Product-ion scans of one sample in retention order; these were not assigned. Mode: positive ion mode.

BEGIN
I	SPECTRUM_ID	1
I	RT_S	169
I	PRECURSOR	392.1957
mass          Abundance [%]
131.088       8
134.098       9
139.074       8
147.043       9
149.024       16
150.024       8
153.088       13
155.068       9
173.070       10
185.115       8
242.144       10
260.153       100
261.154       17
290.039       9
END

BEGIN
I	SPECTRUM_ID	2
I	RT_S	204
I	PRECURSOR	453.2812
mass          Abundance [%]
109.064       16
114.092       7
121.030       8
121.083       8
123.086       7
139.112       7
154.070       9
160.075       7
197.086       7
207.069       7
393.221       10
451.235       24
451.265       36
453.279       100
END

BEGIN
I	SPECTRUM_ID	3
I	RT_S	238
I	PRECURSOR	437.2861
mass          Abundance [%]
109.033       10
127.016       9
149.062       14
176.004       9
191.104       9
257.081       9
261.094       9
308.188       12
373.131       12
373.243       9
402.266       9
419.276       13
435.268       37
437.287       100
END

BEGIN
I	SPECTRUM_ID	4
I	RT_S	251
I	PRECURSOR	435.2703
mass          Abundance [%]
117.074       9
125.059       9
143.105       8
162.135       9
167.068       17
197.121       9
209.116       9
347.216       11
377.234       11
399.238       9
417.260       21
433.212       9
433.255       18
435.272       100
END

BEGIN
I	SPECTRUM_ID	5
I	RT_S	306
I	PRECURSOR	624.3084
mass          Abundance [%]
209.078       19
393.977       6
435.198       17
436.201       10
437.217       22
455.990       8
475.997       7
477.994       8
540.010       11
541.014       7
558.020       7
621.322       6
622.030       100
624.308       23
END

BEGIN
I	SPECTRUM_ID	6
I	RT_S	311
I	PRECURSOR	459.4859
mass          Abundance [%]
125.096       8
189.115       5
212.241       4
227.128       12
230.247       100
231.250       14
263.081       4
END

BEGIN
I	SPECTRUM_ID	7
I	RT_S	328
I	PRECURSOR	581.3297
mass          Abundance [%]
163.110       9
211.094       19
225.113       12
227.134       11
229.126       10
241.153       8
247.015       9
393.227       13
394.233       9
409.222       25
410.225       8
421.219       12
579.347       12
581.328       100
END

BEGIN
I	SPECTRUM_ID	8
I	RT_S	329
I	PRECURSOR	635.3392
mass          Abundance [%]
96.089        6
125.096       6
227.126       28
228.134       7
249.108       20
387.232       7
409.214       11
411.222       6
447.234       15
447.294       8
475.225       17
633.347       12
633.438       6
635.339       100
END

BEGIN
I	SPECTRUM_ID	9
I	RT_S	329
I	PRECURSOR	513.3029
mass          Abundance [%]
135.078       16
166.131       9
171.098       9
223.175       10
233.157       10
257.177       11
258.240       10
267.124       16
467.259       100
468.264       29
469.275       9
510.273       9
511.337       22
513.307       13
END

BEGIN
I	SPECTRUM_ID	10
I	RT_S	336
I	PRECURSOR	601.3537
mass          Abundance [%]
123.115       12
125.095       36
171.100       20
189.110       39
227.127       100
228.125       12
245.137       25
397.224       20
398.225       12
413.254       17
415.231       23
567.310       11
583.347       12
601.363       13
END

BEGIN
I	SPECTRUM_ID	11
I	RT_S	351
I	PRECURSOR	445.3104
mass          Abundance [%]
134.997       4
142.938       5
147.118       8
149.095       6
163.095       4
195.122       9
201.154       5
269.164       5
367.257       5
375.204       5
412.275       5
416.198       5
443.203       27
445.313       100
END

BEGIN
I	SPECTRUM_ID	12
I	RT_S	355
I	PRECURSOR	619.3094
mass          Abundance [%]
125.095       9
135.080       4
149.022       5
189.112       5
227.126       6
229.146       4
369.227       4
415.264       4
455.992       6
475.995       5
499.360       6
540.003       8
558.021       4
619.311       100
END

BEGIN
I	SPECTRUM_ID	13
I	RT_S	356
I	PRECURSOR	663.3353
mass          Abundance [%]
121.102       5
123.081       5
137.132       4
153.093       4
157.105       4
215.139       4
421.248       4
489.279       3
501.280       4
543.386       4
561.402       4
562.397       5
563.419       4
663.337       100
END

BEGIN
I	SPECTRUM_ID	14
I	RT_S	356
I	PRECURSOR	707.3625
mass          Abundance [%]
125.095       12
183.005       5
184.073       8
189.111       6
245.139       6
281.195       5
431.156       6
449.296       5
605.413       6
606.428       8
607.427       6
705.399       7
705.435       6
707.363       100
END

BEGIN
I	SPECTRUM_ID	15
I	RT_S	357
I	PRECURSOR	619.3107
mass          Abundance [%]
97.099        3
139.110       3
187.114       3
189.111       3
201.166       3
227.127       3
455.983       4
477.990       4
499.360       9
500.365       6
540.009       10
541.007       4
558.022       4
619.310       100
END

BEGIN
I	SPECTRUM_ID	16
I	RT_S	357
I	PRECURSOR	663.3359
mass          Abundance [%]
123.121       4
142.937       4
184.141       4
205.939       5
249.108       4
435.227       5
465.264       6
476.242       5
531.260       4
543.385       7
544.388       5
561.406       6
661.359       4
663.336       100
END

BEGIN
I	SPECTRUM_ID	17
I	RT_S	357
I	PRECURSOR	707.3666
mass          Abundance [%]
135.117       9
137.096       7
167.108       7
184.074       10
189.093       8
203.131       7
227.129       12
260.174       10
283.132       8
385.299       12
439.319       7
607.429       12
704.490       8
707.361       100
END

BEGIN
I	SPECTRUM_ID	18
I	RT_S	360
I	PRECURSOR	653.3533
mass          Abundance [%]
137.132       15
142.944       18
189.117       17
191.104       12
211.091       11
227.128       31
239.127       15
351.251       11
435.234       16
437.214       14
463.229       11
465.242       29
651.401       13
653.352       100
END

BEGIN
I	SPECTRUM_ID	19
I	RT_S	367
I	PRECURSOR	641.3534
mass          Abundance [%]
85.104        4
125.095       5
155.104       5
223.143       4
227.053       4
227.129       5
267.197       5
288.163       5
382.249       4
417.320       7
561.396       100
562.400       37
563.399       10
639.365       6
END

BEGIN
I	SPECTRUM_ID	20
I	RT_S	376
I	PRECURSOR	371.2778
mass          Abundance [%]
93.068        2
119.073       2
135.115       2
153.128       2
244.063       2
268.260       3
269.269       4
283.263       14
284.095       2
284.262       2
302.076       2
323.308       2
369.288       2
371.277       100
END

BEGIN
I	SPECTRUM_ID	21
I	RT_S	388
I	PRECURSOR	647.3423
mass          Abundance [%]
95.081        4
133.083       5
149.096       4
175.112       6
187.114       5
283.169       5
283.266       4
346.270       5
347.276       5
407.309       4
527.391       9
567.382       4
645.405       6
647.341       100
END

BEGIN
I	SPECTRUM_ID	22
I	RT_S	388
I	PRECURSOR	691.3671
mass          Abundance [%]
96.095        4
155.145       5
171.102       5
173.123       4
189.107       5
199.136       4
221.116       5
227.127       6
571.421       7
573.437       4
589.433       5
671.340       4
689.426       4
691.367       100
END

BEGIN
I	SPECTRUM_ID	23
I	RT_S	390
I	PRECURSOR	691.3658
mass          Abundance [%]
133.085       15
135.115       4
149.095       8
163.111       5
177.111       8
221.139       10
227.127       11
261.222       5
301.184       5
335.206       5
455.268       5
589.423       6
689.411       10
691.368       100
END

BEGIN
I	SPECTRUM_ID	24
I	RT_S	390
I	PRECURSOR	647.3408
mass          Abundance [%]
133.088       4
147.116       4
149.135       5
167.103       4
168.118       4
177.112       4
181.083       4
193.158       4
229.163       4
305.251       4
333.164       5
527.395       10
528.391       4
647.340       100
END

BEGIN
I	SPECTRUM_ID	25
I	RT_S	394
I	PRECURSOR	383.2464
mass          Abundance [%]
95.087        12
117.058       10
123.083       9
123.120       8
153.068       9
159.117       8
167.110       8
209.008       10
224.039       8
267.273       8
313.303       8
324.326       100
325.328       30
351.165       9
END

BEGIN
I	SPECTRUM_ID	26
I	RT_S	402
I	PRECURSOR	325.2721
mass          Abundance [%]
184.206       9
186.222       100
187.225       9
END

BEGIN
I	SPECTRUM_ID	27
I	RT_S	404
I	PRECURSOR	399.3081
mass          Abundance [%]
79.057        3
93.068        5
95.086        6
97.064        3
109.099       3
171.113       3
181.161       4
187.016       3
191.178       3
296.294       19
297.302       5
309.278       8
310.308       6
399.309       100
END

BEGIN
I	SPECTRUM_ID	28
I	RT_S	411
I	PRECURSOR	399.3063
mass          Abundance [%]
85.033        3
95.087        3
109.064       3
119.084       3
133.064       3
296.293       16
297.300       5
309.278       14
310.311       3
311.209       3
311.294       18
312.297       4
324.325       3
399.308       100
END

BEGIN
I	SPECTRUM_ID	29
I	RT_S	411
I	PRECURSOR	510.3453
mass          Abundance [%]
119.088       8
125.059       10
138.052       8
166.141       10
178.099       8
245.082       9
257.189       9
311.294       100
312.297       17
427.341       19
428.353       10
439.389       8
493.312       12
507.333       9
END

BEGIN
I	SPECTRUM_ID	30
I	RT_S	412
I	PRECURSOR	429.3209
mass          Abundance [%]
95.085        6
121.101       10
129.055       5
135.116       8
311.294       100
312.298       22
324.326       28
325.330       8
END

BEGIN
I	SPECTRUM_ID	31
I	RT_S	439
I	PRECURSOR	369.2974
mass          Abundance [%]
86.057        5
92.062        5
95.089        5
109.098       5
268.264       11
296.140       4
297.103       4
310.317       6
324.322       32
326.348       5
338.159       5
369.297       100
END

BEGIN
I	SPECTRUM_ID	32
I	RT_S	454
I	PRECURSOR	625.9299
mass          Abundance [%]
89.058        45
133.086       100
137.129       12
177.112       76
221.139       18
243.120       11
269.281       12
283.174       18
311.294       22
333.185       13
377.213       26
419.221       12
463.248       11
623.027       15
END

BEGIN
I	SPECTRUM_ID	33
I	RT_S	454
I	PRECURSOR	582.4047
mass          Abundance [%]
89.060        54
117.090       11
133.086       100
134.090       10
144.078       10
177.113       51
221.139       22
283.173       17
289.163       16
333.189       25
377.215       32
421.242       18
485.347       10
569.311       17
END

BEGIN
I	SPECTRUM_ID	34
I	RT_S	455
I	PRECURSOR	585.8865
mass          Abundance [%]
584.380       100
585.882       11
END

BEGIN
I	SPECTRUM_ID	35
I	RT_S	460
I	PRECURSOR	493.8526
mass          Abundance [%]
89.059        77
102.068       26
117.091       22
133.085       100
177.113       85
283.177       34
289.162       29
333.193       28
377.212       49
419.220       24
437.244       23
457.325       22
481.264       44
485.336       21
END

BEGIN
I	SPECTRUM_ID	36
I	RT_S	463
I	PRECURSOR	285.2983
mass          Abundance [%]
88.076        25
100.067       34
102.092       45
115.076       24
116.108       44
130.125       27
139.112       25
144.144       29
149.132       31
172.165       27
184.211       26
209.118       25
275.091       26
285.296       100
END

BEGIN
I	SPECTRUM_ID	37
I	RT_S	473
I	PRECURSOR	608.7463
mass          Abundance [%]
87.043        16
89.060        55
117.091       21
133.086       100
177.111       73
221.138       36
232.131       15
283.175       20
333.190       23
377.214       35
421.241       19
437.234       23
569.309       20
605.404       15
END

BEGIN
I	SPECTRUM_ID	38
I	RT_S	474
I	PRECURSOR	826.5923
mass          Abundance [%]
101.072       7
111.079       7
133.086       9
177.111       7
178.118       7
214.191       7
293.204       11
311.295       100
312.297       19
313.298       13
809.563       7
822.565       8
823.570       12
826.587       7
END

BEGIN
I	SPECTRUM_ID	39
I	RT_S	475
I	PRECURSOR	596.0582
mass          Abundance [%]
89.060        79
90.064        20
133.086       100
177.113       78
188.102       26
221.139       34
283.175       24
289.159       18
333.187       43
377.217       36
419.226       30
421.242       25
441.314       18
481.256       23
END

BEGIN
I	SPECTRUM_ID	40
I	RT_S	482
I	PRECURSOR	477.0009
mass          Abundance [%]
89.058        82
133.087       99
144.074       39
177.111       86
189.096       38
199.103       38
233.121       44
311.293       41
377.218       100
378.211       45
393.215       41
419.236       49
455.337       45
475.342       43
END

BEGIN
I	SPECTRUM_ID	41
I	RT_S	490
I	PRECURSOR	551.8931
mass          Abundance [%]
89.060        41
102.067       9
131.070       9
133.086       100
144.077       12
177.112       74
221.138       12
239.149       8
283.176       15
333.188       23
377.213       25
419.223       9
421.238       20
525.288       18
END

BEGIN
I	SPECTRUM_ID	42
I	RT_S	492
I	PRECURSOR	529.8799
mass          Abundance [%]
89.059        49
102.067       9
133.086       100
177.112       58
221.139       16
283.174       10
289.161       9
333.187       24
377.213       32
419.223       9
421.239       22
481.259       16
525.287       41
526.290       15
END

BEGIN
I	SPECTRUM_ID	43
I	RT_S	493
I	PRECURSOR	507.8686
mass          Abundance [%]
89.060        53
133.086       100
177.112       52
221.138       18
239.150       12
283.173       17
289.162       16
333.188       29
375.200       17
377.212       31
419.223       12
421.240       26
463.250       13
481.262       37
END

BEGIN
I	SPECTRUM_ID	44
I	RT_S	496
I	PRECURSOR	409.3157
mass          Abundance [%]
81.071        23
95.087        29
149.023       100
157.098       25
171.009       25
173.132       22
189.015       37
213.163       24
228.271       20
277.146       52
296.300       24
296.324       24
301.140       57
349.194       22
END

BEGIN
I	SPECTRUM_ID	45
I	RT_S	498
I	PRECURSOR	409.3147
mass          Abundance [%]
109.085       8
121.029       9
133.104       5
134.089       5
149.023       100
149.074       6
150.026       10
189.014       27
194.158       6
219.065       5
228.270       5
301.142       35
319.157       8
365.158       5
END

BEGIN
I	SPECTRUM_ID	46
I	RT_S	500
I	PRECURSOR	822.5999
mass          Abundance [%]
118.089       5
123.039       5
133.089       6
367.262       5
414.266       5
433.332       7
434.358       5
449.323       6
466.371       5
491.371       6
505.378       6
819.552       12
820.568       9
822.600       100
END

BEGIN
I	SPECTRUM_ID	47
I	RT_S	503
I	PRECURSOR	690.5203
mass          Abundance [%]
123.082       2
189.114       2
223.133       2
227.127       4
336.199       3
397.220       2
415.238       3
433.223       2
483.366       3
505.344       4
533.376       2
687.444       9
688.457       7
690.521       100
END

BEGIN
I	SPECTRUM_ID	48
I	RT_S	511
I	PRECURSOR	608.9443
mass          Abundance [%]
115.110       36
117.092       33
173.154       100
175.136       23
183.102       17
311.220       17
322.165       28
371.241       18
389.248       17
487.326       22
543.397       18
546.422       20
601.427       20
606.434       29
END

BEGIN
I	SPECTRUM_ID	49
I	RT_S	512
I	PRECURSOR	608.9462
mass          Abundance [%]
95.087        20
117.090       100
173.154       92
175.132       21
193.085       20
201.166       19
231.196       39
322.167       20
369.260       20
371.239       20
429.276       34
437.365       25
543.397       21
606.438       34
END

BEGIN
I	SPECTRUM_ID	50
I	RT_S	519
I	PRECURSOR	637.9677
mass          Abundance [%]
115.113       31
117.091       30
157.121       16
173.152       90
174.157       16
197.086       17
231.195       28
371.241       22
427.300       18
429.281       26
619.458       16
634.426       20
635.450       100
636.453       61
END

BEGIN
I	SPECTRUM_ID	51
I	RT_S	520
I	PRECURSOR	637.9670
mass          Abundance [%]
99.044        37
115.114       77
117.090       58
173.153       100
174.160       29
175.134       52
231.194       39
233.173       64
311.219       51
371.238       41
387.277       31
446.320       26
635.474       49
636.453       66
END

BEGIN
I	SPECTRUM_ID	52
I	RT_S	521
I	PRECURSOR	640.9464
mass          Abundance [%]
115.111       6
117.091       5
173.153       7
175.136       4
211.097       7
211.145       4
261.193       4
311.224       4
317.175       6
371.239       4
427.367       4
429.294       4
637.462       6
640.947       100
END

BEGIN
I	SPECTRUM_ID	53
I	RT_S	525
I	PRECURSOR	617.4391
mass          Abundance [%]
227.134       5
315.155       5
331.152       6
332.154       5
333.168       35
334.172       8
344.218       3
359.186       4
359.223       4
361.199       11
362.239       4
363.215       7
615.426       9
617.439       100
END

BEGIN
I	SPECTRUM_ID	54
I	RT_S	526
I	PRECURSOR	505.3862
mass          Abundance [%]
83.106        5
93.065        5
96.051        5
100.049       5
121.101       9
137.103       5
224.143       5
379.192       5
390.234       5
447.244       5
447.358       5
503.278       10
503.358       7
505.386       100
END

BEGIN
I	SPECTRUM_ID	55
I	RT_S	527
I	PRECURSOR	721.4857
mass          Abundance [%]
125.095       12
175.136       7
227.120       6
227.200       11
239.125       12
465.247       19
505.352       14
507.358       6
533.380       16
534.388       10
677.457       11
718.498       11
719.501       21
721.487       100
END

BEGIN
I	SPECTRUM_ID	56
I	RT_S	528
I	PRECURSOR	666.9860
mass          Abundance [%]
87.042        23
115.112       71
117.091       57
173.152       100
189.145       19
214.154       23
231.197       68
233.176       30
427.314       29
429.282       29
445.309       19
487.317       21
664.490       25
665.483       34
END

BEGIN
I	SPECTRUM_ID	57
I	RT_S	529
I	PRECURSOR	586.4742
mass          Abundance [%]
117.093       4
125.099       4
129.093       4
301.152       4
303.184       4
305.174       5
317.174       24
329.202       5
411.364       9
412.365       4
527.364       3
583.455       6
584.438       4
586.472       100
END

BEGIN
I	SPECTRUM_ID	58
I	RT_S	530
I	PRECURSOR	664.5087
mass          Abundance [%]
115.112       48
117.093       34
173.154       100
174.155       23
175.134       19
227.199       44
231.196       24
233.177       31
311.220       25
369.257       20
371.240       28
489.362       20
661.466       68
662.471       68
END

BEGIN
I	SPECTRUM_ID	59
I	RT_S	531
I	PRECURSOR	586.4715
mass          Abundance [%]
117.110       11
175.116       11
255.161       12
301.180       12
305.173       16
307.187       13
317.137       11
317.172       67
371.239       10
397.342       18
397.373       12
584.413       11
584.448       16
586.474       100
END

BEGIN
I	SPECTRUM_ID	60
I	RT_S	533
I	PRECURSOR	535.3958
mass          Abundance [%]
161.094       4
223.130       43
224.132       5
227.205       4
265.107       3
279.157       4
282.279       19
283.281       3
299.303       3
355.289       6
356.284       4
469.325       4
533.372       5
535.398       100
END

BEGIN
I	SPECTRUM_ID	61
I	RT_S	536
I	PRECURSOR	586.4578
mass          Abundance [%]
133.102       11
149.091       10
161.134       10
225.116       10
303.156       13
305.171       19
319.188       13
329.207       16
331.189       11
393.350       9
411.361       100
412.369       50
583.456       20
584.463       11
END

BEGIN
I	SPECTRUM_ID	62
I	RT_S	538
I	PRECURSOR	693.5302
mass          Abundance [%]
115.111       34
117.090       44
173.153       100
174.158       14
175.134       20
231.193       19
233.177       18
249.204       13
289.235       13
291.214       18
377.232       17
601.428       15
690.496       22
691.501       43
END

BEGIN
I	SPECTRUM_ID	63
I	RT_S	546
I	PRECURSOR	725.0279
mass          Abundance [%]
81.071        14
101.070       14
115.112       31
117.091       31
125.131       13
173.153       100
175.136       14
231.195       17
233.170       16
371.236       13
429.280       18
445.310       17
521.389       13
543.384       16
END

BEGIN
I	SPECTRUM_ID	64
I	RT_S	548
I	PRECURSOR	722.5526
mass          Abundance [%]
115.112       33
116.113       14
117.091       50
151.111       10
173.153       100
175.133       18
231.195       42
233.176       22
289.242       11
371.244       18
485.340       11
601.430       14
719.511       41
720.535       37
END

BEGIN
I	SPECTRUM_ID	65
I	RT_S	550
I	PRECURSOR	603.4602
mass          Abundance [%]
149.136       7
251.095       8
313.277       7
317.167       10
319.188       100
320.186       8
329.233       8
345.204       10
411.366       7
413.362       7
533.418       11
547.429       7
601.445       26
603.458       37
END

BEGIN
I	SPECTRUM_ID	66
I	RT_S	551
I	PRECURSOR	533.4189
mass          Abundance [%]
97.058        6
105.070       6
131.090       5
149.133       6
154.090       7
177.123       6
200.060       6
282.283       11
283.028       7
311.216       6
315.051       6
337.314       6
531.414       7
533.417       100
END

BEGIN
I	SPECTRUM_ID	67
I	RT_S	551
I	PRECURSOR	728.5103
mass          Abundance [%]
115.110       12
173.155       21
193.121       14
217.121       14
227.132       14
231.196       14
417.227       40
419.207       15
419.238       22
431.279       13
447.272       27
471.311       13
726.512       13
728.511       100
END

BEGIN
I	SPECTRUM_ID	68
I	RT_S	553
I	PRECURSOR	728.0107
mass          Abundance [%]
137.097       20
173.155       22
235.132       19
255.151       19
261.149       26
293.179       30
371.238       22
415.215       29
417.226       48
427.299       24
443.234       23
724.539       23
725.474       25
728.010       100
END

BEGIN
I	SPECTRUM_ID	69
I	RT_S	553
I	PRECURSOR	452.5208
mass          Abundance [%]
147.119       4
156.070       4
172.204       4
184.208       7
221.116       6
235.140       4
263.126       4
296.153       4
310.351       4
312.360       19
313.368       6
452.519       100
END

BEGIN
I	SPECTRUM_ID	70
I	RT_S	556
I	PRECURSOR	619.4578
mass          Abundance [%]
109.103       10
207.104       11
305.168       12
307.186       60
308.194       11
317.168       24
318.176       27
319.181       19
361.237       10
439.376       10
540.010       10
616.453       19
617.471       40
619.454       100
END

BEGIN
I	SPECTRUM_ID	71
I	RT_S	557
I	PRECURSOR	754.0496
mass          Abundance [%]
115.112       42
116.116       16
117.091       29
173.153       100
174.156       25
227.201       35
231.196       31
233.177       18
255.232       17
311.218       20
371.239       18
411.361       25
487.323       19
601.432       18
END

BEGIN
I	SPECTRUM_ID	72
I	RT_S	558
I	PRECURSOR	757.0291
mass          Abundance [%]
101.096       4
115.111       13
173.153       19
231.196       6
237.107       4
255.230       10
289.239       5
369.262       4
411.363       7
429.282       5
431.279       4
561.400       4
755.528       10
757.029       100
END

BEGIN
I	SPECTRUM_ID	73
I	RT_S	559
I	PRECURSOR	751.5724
mass          Abundance [%]
115.114       17
116.115       16
117.091       30
173.152       100
175.133       19
231.196       35
233.172       18
289.235       15
369.255       14
485.348       14
533.421       14
748.543       14
749.546       21
751.566       14
END

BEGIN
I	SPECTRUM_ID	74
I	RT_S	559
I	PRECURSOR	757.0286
mass          Abundance [%]
115.111       7
173.153       18
175.132       5
231.197       8
255.232       35
256.236       8
347.281       5
371.237       5
387.269       5
417.234       4
445.253       5
473.287       5
543.389       6
757.029       100
END

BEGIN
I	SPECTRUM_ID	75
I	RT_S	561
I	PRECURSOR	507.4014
mass          Abundance [%]
112.077       5
126.099       5
137.055       5
147.014       6
153.123       5
164.073       5
191.134       5
265.106       5
330.194       6
335.232       6
412.271       5
504.289       5
505.335       9
507.401       100
END

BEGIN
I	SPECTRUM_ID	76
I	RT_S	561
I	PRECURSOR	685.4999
mass          Abundance [%]
167.108       5
177.107       5
193.116       6
299.058       6
333.204       5
399.218       6
401.231       100
402.233       19
403.236       10
411.352       6
431.276       6
682.518       5
683.495       8
685.501       56
END

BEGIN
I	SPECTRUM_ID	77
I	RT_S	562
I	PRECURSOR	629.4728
mass          Abundance [%]
149.096       7
223.099       6
233.173       6
313.275       7
315.157       16
317.173       100
318.177       29
345.207       13
346.202       6
347.219       63
348.224       10
375.252       8
627.459       11
629.473       51
END

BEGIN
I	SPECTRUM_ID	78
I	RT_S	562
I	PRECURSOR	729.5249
mass          Abundance [%]
263.134       8
311.286       7
415.202       11
417.223       27
418.231       9
419.239       9
445.255       10
447.259       9
473.314       7
659.490       9
670.509       7
727.511       17
727.691       9
729.529       100
END

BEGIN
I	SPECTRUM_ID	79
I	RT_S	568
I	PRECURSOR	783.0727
mass          Abundance [%]
115.111       31
116.115       18
117.092       27
173.155       100
174.161       22
175.134       19
214.152       15
231.195       38
233.175       25
281.249       16
429.283       26
445.304       15
501.287       18
659.474       16
END

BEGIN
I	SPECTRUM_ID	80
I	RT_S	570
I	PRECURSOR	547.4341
mass          Abundance [%]
263.163       100
264.166       16
547.435       13
END

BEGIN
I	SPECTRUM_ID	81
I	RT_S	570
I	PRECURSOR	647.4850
mass          Abundance [%]
193.122       4
233.075       10
233.117       4
263.162       4
283.264       5
293.175       4
349.197       4
361.235       36
362.200       5
362.244       10
363.216       8
645.458       29
645.498       23
647.487       100
END

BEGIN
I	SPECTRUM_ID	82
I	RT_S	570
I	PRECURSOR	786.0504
mass          Abundance [%]
117.091       7
173.154       28
174.160       10
214.156       9
371.247       10
429.279       8
485.346       7
499.395       8
501.283       23
621.416       7
783.557       11
783.587       10
784.549       10
786.052       100
END

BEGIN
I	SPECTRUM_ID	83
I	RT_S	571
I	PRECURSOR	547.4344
mass          Abundance [%]
263.163       100
264.166       16
547.434       16
END

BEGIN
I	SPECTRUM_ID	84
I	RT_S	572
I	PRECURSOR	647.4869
mass          Abundance [%]
98.981        7
165.091       8
233.076       11
263.162       7
291.337       8
307.184       8
361.200       8
361.235       25
362.238       8
363.214       32
389.228       7
644.485       7
645.496       41
647.486       100
END

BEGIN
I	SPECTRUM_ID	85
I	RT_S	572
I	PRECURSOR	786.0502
mass          Abundance [%]
125.095       10
173.154       14
235.135       12
311.222       11
319.196       10
411.366       10
429.294       11
487.306       13
501.285       16
532.340       10
533.326       10
621.427       11
783.571       20
786.050       100
END

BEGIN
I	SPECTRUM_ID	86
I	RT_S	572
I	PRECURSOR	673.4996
mass          Abundance [%]
227.137       10
331.154       10
333.169       32
345.213       14
359.221       12
361.192       13
361.232       9
385.233       13
387.247       12
389.231       17
671.381       13
671.496       25
671.520       34
673.501       100
END

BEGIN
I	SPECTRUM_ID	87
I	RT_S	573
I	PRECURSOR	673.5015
mass          Abundance [%]
123.043       9
124.087       6
149.099       6
227.201       6
235.129       6
283.262       10
333.168       10
361.234       13
385.237       9
389.229       15
670.500       7
671.428       9
671.502       17
673.502       100
END

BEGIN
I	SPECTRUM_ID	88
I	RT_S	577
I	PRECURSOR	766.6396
mass          Abundance [%]
133.090       6
149.131       8
177.114       6
227.200       12
255.231       31
269.247       20
283.263       100
284.268       17
285.268       7
445.292       11
485.287       8
763.571       10
764.582       7
766.648       18
END

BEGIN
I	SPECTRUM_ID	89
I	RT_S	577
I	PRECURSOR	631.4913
mass          Abundance [%]
146.120       11
256.236       14
283.263       17
295.152       11
307.189       33
317.173       22
319.189       100
320.192       32
345.205       18
347.220       35
375.250       12
629.479       33
629.556       21
631.490       50
END

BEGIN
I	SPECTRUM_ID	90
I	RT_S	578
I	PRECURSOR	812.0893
mass          Abundance [%]
115.111       30
117.091       29
171.141       20
173.154       44
227.202       96
228.205       27
231.196       14
255.233       24
256.234       20
283.264       100
284.266       41
430.282       22
501.280       15
808.644       17
END

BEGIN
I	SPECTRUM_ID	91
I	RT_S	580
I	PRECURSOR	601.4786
mass          Abundance [%]
109.102       5
121.100       6
125.096       5
261.145       100
262.150       23
263.144       5
289.178       6
295.272       5
343.215       5
344.227       7
345.202       7
348.219       5
599.471       6
601.477       27
END

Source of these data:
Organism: Homo sapiens
MS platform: maXis
Study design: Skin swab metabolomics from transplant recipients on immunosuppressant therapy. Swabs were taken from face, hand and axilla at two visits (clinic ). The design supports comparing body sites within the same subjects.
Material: hand skin swab
Time: clinic visit
Treatment: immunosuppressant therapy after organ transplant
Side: Right
Extract: methanol 100%
Clinical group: transplant recipients, chronic illness
Method: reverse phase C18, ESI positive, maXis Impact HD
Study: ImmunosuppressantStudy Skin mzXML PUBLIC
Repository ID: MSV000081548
